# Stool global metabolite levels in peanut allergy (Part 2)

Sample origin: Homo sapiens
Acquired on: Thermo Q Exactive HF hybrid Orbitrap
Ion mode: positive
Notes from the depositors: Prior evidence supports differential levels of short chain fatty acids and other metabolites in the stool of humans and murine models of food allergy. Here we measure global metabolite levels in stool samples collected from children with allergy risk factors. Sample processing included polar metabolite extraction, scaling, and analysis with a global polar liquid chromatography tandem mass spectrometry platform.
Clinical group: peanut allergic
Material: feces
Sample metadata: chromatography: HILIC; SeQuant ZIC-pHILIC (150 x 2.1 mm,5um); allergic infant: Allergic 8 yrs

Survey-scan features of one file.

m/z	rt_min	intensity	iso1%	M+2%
95.061	4.14	9.6e4	-	-
122.058	4.14	9.6e4	-	-
169.117	4.17	2.3e5	-	-
151.033	4.17	2.0e5	-	-
268.119	4.17	1.7e5	-	-
140.035	4.17	1.7e5	-	-
303.135	4.17	1.6e5	-	-
184.097	4.17	1.4e5	-	-
250.106	4.17	1.4e5	-	-
206.085	4.17	1.2e5	-	-
232.117	4.17	1.2e5	-	-
367.098	4.17	1.1e5	-	-
148.043	4.17	1.1e5	-	-
338.340	4.17	9.9e4	-	-
101.073	4.19	5.5e5	-	-
194.082	4.19	5.3e5	-	-
102.080	4.19	3.8e5	-	-
130.087	4.19	2.9e5	-	-
185.081	4.19	2.5e5	-	-
100.112	4.19	2.1e5	-	-
218.139	4.19	1.9e5	-	-
190.108	4.19	1.8e5	-	-
345.116	4.19	1.3e5	-	-
218.103	4.19	1.3e5	-	-
116.053	4.19	1.3e5	-	-
100.314	4.19	1.3e5	-	-
255.087	4.19	1.3e5	-	-
137.060	4.19	1.2e5	-	-
99.857	4.19	1.1e5	-	-
148.043	4.21	1.8e5	-	-
192.069	4.21	1.5e5	-	-
181.072	4.21	1.5e5	-	-
192.065	4.21	1.5e5	-	-
103.039	4.21	1.1e5	-	-
105.043	4.21	1.0e5	-	-
258.133	4.21	9.9e4	-	-
234.077	4.21	9.4e4	-	-
282.134	4.23	1.0e5	-	-
243.088	4.23	1.0e5	-	-
380.157	4.25	2.4e5	-	-
